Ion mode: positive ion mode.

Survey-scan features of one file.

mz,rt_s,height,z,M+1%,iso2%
243.897,770,2.5e1,-,-,-
201.013,770,1.2e1,-,-,-
140.958,770,1.0e1,-,-,-
185.996,770,7.1e0,-,-,-
102.039,770,4.3e0,-,-,-
166.996,771,8.1e0,-,-,-
151.982,771,5.1e0,-,-,-
385.300,772,2.2e1,-,-,-
337.283,772,1.6e1,-,-,-
178.997,772,1.1e1,-,-,-
163.993,772,6.0e0,-,-,-
110.524,772,4.1e0,-,-,-
145.964,772,1.8e1,-,-,-
149.033,772,1.0e1,-,-,-
126.984,772,6.1e0,-,-,-
102.506,772,4.1e0,-,-,-
108.026,772,4.1e0,-,-,-
102.514,773,4.6e0,-,-,-
100.962,774,5.1e0,-,-,-
112.523,775,2.4e1,-,-,-
108.960,775,6.1e0,-,-,-
101.977,775,4.3e0,-,-,-
110.022,776,3.2e1,-,-,-
241.889,776,2.1e1,-,-,-
159.973,776,7.1e0,-,-,-
111.982,776,7.1e0,-,-,-
119.967,776,4.1e0,-,-,-
715.185,776,4.1e0,-,-,-
158.975,776,2.3e1,-,-,-
554.596,776,5.1e0,-,-,-
145.958,777,2.3e1,-,-,-
245.897,777,1.7e1,-,-,-
137.971,777,1.5e1,-,-,-
101.075,777,1.3e1,-,-,-
141.000,777,3.3e1,-,-,-
174.954,778,5.1e0,-,-,-
102.033,778,5.1e0,-,-,-
112.115,778,4.1e0,-,-,-
340.363,778,9.1e0,-,-,-
100.086,778,4.1e0,-,-,-
429.324,779,1.5e1,-,-,-
109.525,779,5.1e0,-,-,-
337.288,779,2.0e1,-,-,-
140.965,779,1.2e1,-,-,-
243.898,780,2.5e1,-,-,-
223.997,780,2.4e1,1,25,-
110.026,780,2.4e1,-,-,-
142.993,780,1.7e1,-,-,-
115.968,780,2.8e1,-,-,-
337.282,780,1.5e1,-,-,-
149.990,780,9.1e0,-,-,-
114.022,780,8.2e0,-,-,-
130.972,780,7.1e0,-,-,-
142.998,781,1.7e1,-,-,-
101.078,781,1.4e1,-,-,-
394.361,781,6.1e0,-,-,-
241.896,782,2.4e1,-,-,-
101.516,782,1.1e1,-,-,-
407.349,782,7.1e0,-,-,-
107.077,782,6.5e0,-,-,-
117.964,783,1.2e1,-,-,-
267.919,783,6.2e0,-,-,-
121.970,783,4.1e0,-,-,-
101.073,783,1.8e1,-,-,-
138.980,783,1.5e1,-,-,-
103.962,783,4.1e0,-,-,-
284.928,784,1.1e1,-,-,-
128.957,784,1.1e1,-,-,-
429.332,784,1.1e1,-,-,-
107.069,784,5.1e0,-,-,-
186.993,785,2.1e1,-,-,-
385.315,785,1.4e1,-,-,-
125.977,785,1.3e1,-,-,-
166.994,785,6.1e0,-,-,-
101.509,785,1.0e1,-,-,-
149.959,785,4.3e0,-,-,-
110.974,786,7.1e0,-,-,-
108.965,786,5.1e0,-,-,-
130.967,787,4.1e0,-,-,-
182.975,787,3.8e1,-,-,-
103.966,788,5.1e0,-,-,-
256.920,788,1.4e1,-,-,-
100.959,788,8.1e0,-,-,-
125.970,789,8.1e0,-,-,-
101.009,789,8.1e0,-,-,-
167.994,789,5.6e0,-,-,-
157.000,790,1.3e1,-,-,-
101.074,791,1.4e1,-,-,-
102.096,791,9.1e0,-,-,-
114.021,791,8.1e0,-,-,-
112.972,791,5.1e0,-,-,-
286.913,791,5.1e0,-,-,-
575.407,791,4.1e0,-,-,-
337.293,792,9.1e0,-,-,-
109.523,793,6.1e0,-,-,-
149.959,793,7.1e0,-,-,-
112.129,793,4.1e0,-,-,-
125.973,794,1.4e1,-,-,-
102.516,794,6.1e0,-,-,-
182.974,795,4.4e1,-,-,-
158.973,795,2.3e1,-,-,-
101.008,795,9.1e0,-,-,-
539.207,795,5.1e0,-,-,-
141.992,795,2.8e1,-,-,-
128.957,795,1.1e1,-,-,-
570.467,795,9.1e0,-,-,-
113.970,796,2.8e1,-,-,-
101.074,796,1.5e1,-,-,-
100.961,796,5.1e0,-,-,-
417.250,796,5.1e0,-,-,-
110.021,797,2.7e1,-,-,-
124.968,797,8.2e0,-,-,-
112.522,797,3.1e1,-,-,-
125.975,797,1.5e1,-,-,-
140.959,797,1.2e1,-,-,-
144.984,797,1.2e1,-,-,-
115.968,798,2.5e1,-,-,-
102.131,798,1.0e1,-,-,-
126.984,798,4.1e0,-,-,-
491.297,798,4.1e0,-,-,-
100.015,799,2.1e1,-,-,-
117.960,799,9.2e0,-,-,-
243.888,800,3.0e1,-,-,-
465.275,800,1.9e1,-,-,-
111.986,800,7.1e0,-,-,-
110.023,801,3.0e1,-,-,-
541.196,801,5.3e0,-,-,-
147.951,801,4.8e0,-,-,-
128.961,802,1.2e1,-,-,-
213.897,802,5.1e0,-,-,-
153.959,802,5.6e0,-,-,-
140.467,802,4.1e0,-,-,-
154.975,803,2.4e1,-,-,-
100.017,803,1.9e1,-,-,-
142.997,803,1.6e1,-,-,-
100.968,803,9.1e0,-,-,-
101.014,803,7.1e0,-,-,-
159.984,803,5.1e0,-,-,-
101.973,803,8.5e0,-,-,-
639.150,803,5.1e0,-,-,-
111.116,803,5.1e0,-,-,-
439.418,803,4.1e0,-,-,-
158.973,804,2.6e1,-,-,-
101.513,805,1.6e1,-,-,-
101.014,805,7.1e0,-,-,-
183.961,805,6.1e0,-,-,-
163.987,805,6.1e0,-,-,-
140.467,805,4.1e0,-,-,-
115.972,805,3.0e1,-,-,-
182.992,805,1.7e1,-,-,-
125.969,805,1.5e1,-,-,-
101.078,806,1.5e1,-,-,-
130.968,806,6.1e0,-,-,-
804.581,806,4.1e0,-,-,-
102.511,806,7.1e0,-,-,-
112.084,806,4.1e0,-,-,-
256.926,807,1.5e1,-,-,-
117.966,807,8.1e0,-,-,-
536.197,807,4.9e0,-,-,-
138.981,807,1.6e1,-,-,-
465.270,807,1.6e1,-,-,-
156.994,807,1.1e1,-,-,-
505.266,807,1.1e1,-,-,-
186.982,808,3.3e1,-,-,-
145.965,808,2.8e1,-,-,-
169.983,808,7.1e0,-,-,-
286.903,809,1.1e1,-,-,-
101.014,810,1.2e1,-,-,-
125.977,810,1.3e1,-,-,-
101.976,810,5.1e0,-,-,-
639.169,811,5.1e0,-,-,-
178.998,811,8.1e0,-,-,-
140.997,812,4.1e1,-,-,-
141.964,812,4.0e1,-,-,-
465.261,813,1.6e1,-,-,-
117.962,813,1.0e1,-,-,-
128.956,813,9.1e0,-,-,-
746.571,813,7.1e0,-,-,-
140.952,813,7.1e0,-,-,-
111.715,814,4.1e0,-,-,-
311.271,814,3.6e1,-,-,-
102.096,814,1.5e1,-,-,-
438.405,814,9.9e0,-,-,-
101.968,814,5.1e0,-,-,-
224.997,815,5.9e0,-,-,-
141.003,815,3.5e1,-,-,-
223.998,815,2.9e1,-,-,-
101.013,815,1.5e1,-,-,-
188.992,815,6.1e0,-,-,-
102.509,815,5.1e0,-,-,-
156.999,816,1.3e1,-,-,-
149.030,816,8.1e0,-,-,-
570.466,816,4.1e0,-,-,-
110.021,816,2.9e1,-,-,-
622.632,816,5.1e0,-,-,-
113.020,817,3.6e1,-,-,-
241.894,817,2.7e1,-,-,-
102.129,817,9.5e0,-,-,-
141.000,818,4.4e1,-,-,-
182.195,818,7.1e0,-,-,-
293.920,818,4.1e0,-,-,-
125.972,819,1.2e1,-,-,-
140.958,819,1.0e1,-,-,-
215.895,819,6.1e0,-,-,-
101.075,819,1.9e1,-,-,-
137.975,819,1.4e1,-,-,-
110.523,819,9.7e0,-,-,-
107.074,820,6.1e0,-,-,-
144.987,820,1.4e1,-,-,-
102.034,820,5.1e0,-,-,-
142.998,821,1.7e1,-,-,-
111.919,821,7.1e0,-,-,-
141.003,822,3.7e1,-,-,-
243.892,822,3.8e1,-,-,-
245.891,823,1.9e1,-,-,-
101.513,823,1.4e1,-,-,-
790.583,823,9.1e0,-,-,-
539.215,823,7.1e0,-,-,-
102.088,824,7.1e0,-,-,-
167.992,824,7.6e0,-,-,-
282.923,824,5.1e0,-,-,-
137.971,825,1.7e1,-,-,-
614.499,825,1.4e1,-,-,-
110.024,826,2.8e1,-,-,-
223.994,826,2.6e1,-,-,-
178.996,826,1.3e1,-,-,-
142.994,826,1.9e1,-,-,-
125.982,826,9.0e0,-,-,-
102.132,827,1.2e1,-,-,-
795.564,827,9.1e0,-,-,-
114.018,827,8.1e0,-,-,-
128.036,827,4.1e0,-,-,-
115.970,828,3.1e1,-,-,-
138.981,828,1.3e1,-,-,-
113.021,828,4.1e1,-,-,-
185.993,828,7.6e0,-,-,-
241.890,829,2.5e1,-,-,-
113.523,829,8.1e0,-,-,-
196.002,829,8.0e0,-,-,-
158.981,830,1.5e1,-,-,-
438.400,830,7.1e0,-,-,-
245.887,831,2.0e1,-,-,-
102.094,831,9.1e0,-,-,-
140.956,831,8.4e0,-,-,-
100.961,831,6.8e0,-,-,-
791.575,831,5.1e0,-,-,-
110.025,832,1.9e1,-,-,-
223.999,832,3.6e1,-,-,-
186.985,832,3.3e1,-,-,-
144.989,832,1.5e1,-,-,-
429.336,832,6.1e0,-,-,-
117.962,833,1.6e1,-,-,-
702.554,833,9.1e0,-,-,-
285.922,833,5.1e0,-,-,-
113.967,833,2.2e1,-,-,-
100.964,833,1.2e1,-,-,-
108.026,833,5.1e0,-,-,-
241.896,834,2.4e1,-,-,-
167.994,834,1.0e1,-,-,-
102.128,834,9.0e0,-,-,-
145.963,834,3.2e1,-,-,-
101.076,834,1.8e1,-,-,-
482.466,834,7.1e0,-,-,-
138.974,834,6.5e0,-,-,-
102.034,834,6.1e0,-,-,-
752.547,835,4.1e0,-,-,-
125.971,835,7.1e0,-,-,-
126.967,835,4.1e0,-,-,-
100.014,836,2.3e1,-,-,-
103.966,836,6.7e0,-,-,-
140.473,836,5.1e0,-,-,-
137.973,836,1.1e1,-,-,-
101.012,836,1.1e1,-,-,-
291.893,836,7.4e0,-,-,-
102.509,836,5.1e0,-,-,-
183.966,837,1.0e1,-,-,-
161.974,837,6.1e0,-,-,-
284.917,837,2.7e1,-,-,-
158.983,837,1.2e1,-,-,-
286.913,838,1.5e1,-,-,-
110.024,839,2.6e1,-,-,-
142.998,839,2.1e1,-,-,-
165.995,839,2.2e1,-,-,-
158.972,839,7.1e0,-,-,-
534.524,840,4.1e0,-,-,-
178.997,840,1.2e1,-,-,-
113.520,840,7.1e0,-,-,-
141.002,841,3.7e1,-,-,-
223.996,841,2.5e1,-,-,-
113.971,841,2.1e1,-,-,-
241.896,841,2.1e1,-,-,-
117.961,841,8.3e0,-,-,-
751.537,841,8.1e0,-,-,-
140.968,842,1.2e1,-,-,-
179.002,842,9.1e0,-,-,-
570.473,842,1.6e1,-,-,-
804.630,842,4.1e0,-,-,-
101.011,843,1.4e1,-,-,-
156.991,843,1.3e1,-,-,-
182.970,844,4.1e1,-,-,-
716.221,844,6.1e0,-,-,-
124.965,844,8.1e0,-,-,-
592.584,844,6.1e0,-,-,-
510.512,845,7.1e0,-,-,-
476.430,845,4.1e0,-,-,-
313.919,845,1.2e1,-,-,-
137.968,846,1.1e1,-,-,-
140.467,846,6.1e0,-,-,-
707.507,846,1.0e1,-,-,-
102.096,846,1.0e1,-,-,-
113.021,847,4.2e1,-,-,-
188.987,847,6.1e0,-,-,-
607.623,847,5.1e0,-,-,-
110.522,847,4.1e0,-,-,-
141.962,847,2.4e1,-,-,-
156.993,847,1.1e1,-,-,-
378.378,847,8.8e0,-,-,-
536.520,847,7.1e0,-,-,-
663.487,848,9.1e0,-,-,-
509.446,848,4.1e0,-,-,-
102.130,848,6.1e0,-,-,-
186.989,849,3.6e1,-,-,-
117.968,849,1.3e1,-,-,-
440.435,849,7.9e0,-,-,-
447.254,849,2.9e1,-,-,-
487.362,849,1.1e1,-,-,-
149.026,849,8.1e0,-,-,-
110.024,850,1.8e1,-,-,-
576.567,850,7.1e0,-,-,-
138.978,850,1.2e1,-,-,-
158.977,850,1.1e1,-,-,-
610.644,850,5.1e0,-,-,-
144.987,851,1.7e1,-,-,-
598.496,851,8.1e0,-,-,-
112.970,851,6.1e0,-,-,-
102.036,851,5.8e0,-,-,-
101.971,852,1.0e1,-,-,-
102.133,852,1.0e1,-,-,-
532.492,852,6.1e0,-,-,-
109.522,852,4.3e0,-,-,-
142.999,853,2.0e1,-,-,-
531.413,853,1.3e1,-,-,-
137.970,853,1.0e1,-,-,-
100.966,853,1.0e1,-,-,-
241.892,853,2.1e1,-,-,-
101.513,853,1.3e1,-,-,-
137.973,853,1.2e1,-,-,-
110.525,853,8.1e0,-,-,-
271.103,853,6.1e0,-,-,-
138.984,854,1.4e1,-,-,-
101.014,854,1.0e1,-,-,-
408.382,854,7.1e0,-,-,-
391.310,854,6.1e0,-,-,-
141.989,854,4.2e1,-,-,-
510.429,854,1.1e1,-,-,-
183.974,854,1.0e1,-,-,-
113.521,854,5.1e0,-,-,-
476.421,854,4.1e0,-,-,-
466.453,855,1.4e1,-,-,-
505.272,855,1.3e1,-,-,-
128.958,855,5.1e0,-,-,-
293.893,855,4.3e0,-,-,-
244.888,855,1.0e1,-,-,-
112.522,856,3.5e1,-,-,-
101.077,856,1.9e1,-,-,-
593.582,856,6.1e0,-,-,-
465.272,856,4.4e1,-,-,-
117.968,856,1.0e1,-,-,-
125.979,856,9.1e0,-,-,-
494.481,856,7.1e0,-,-,-
447.260,857,3.8e1,-,-,-
672.666,857,5.1e0,-,-,-
592.605,857,7.1e0,-,-,-
145.961,858,2.5e1,-,-,-
605.598,858,5.1e0,-,-,-
624.660,858,1.4e1,-,-,-
115.971,859,2.5e1,-,-,-
102.133,859,1.4e1,-,-,-
182.197,859,9.1e0,-,-,-
751.553,859,5.1e0,-,-,-
143.000,860,1.7e1,-,-,-
604.577,860,5.1e0,-,-,-
223.998,860,2.8e1,-,-,-
101.013,860,1.2e1,-,-,-
286.912,860,9.1e0,-,-,-
270.106,860,8.5e0,-,-,-
468.468,860,7.1e0,-,-,-
149.031,860,7.1e0,-,-,-
102.514,860,5.1e0,-,-,-
313.283,861,1.6e1,-,-,-
282.914,861,9.3e0,-,-,-
548.531,861,8.1e0,-,-,-
284.920,862,2.7e1,-,-,-
101.072,862,1.9e1,-,-,-
245.887,862,2.5e1,-,-,-
114.018,863,1.2e1,-,-,-
526.437,863,1.1e1,-,-,-
639.158,863,9.1e0,-,-,-
100.967,863,7.1e0,-,-,-
165.995,864,2.0e1,-,-,-
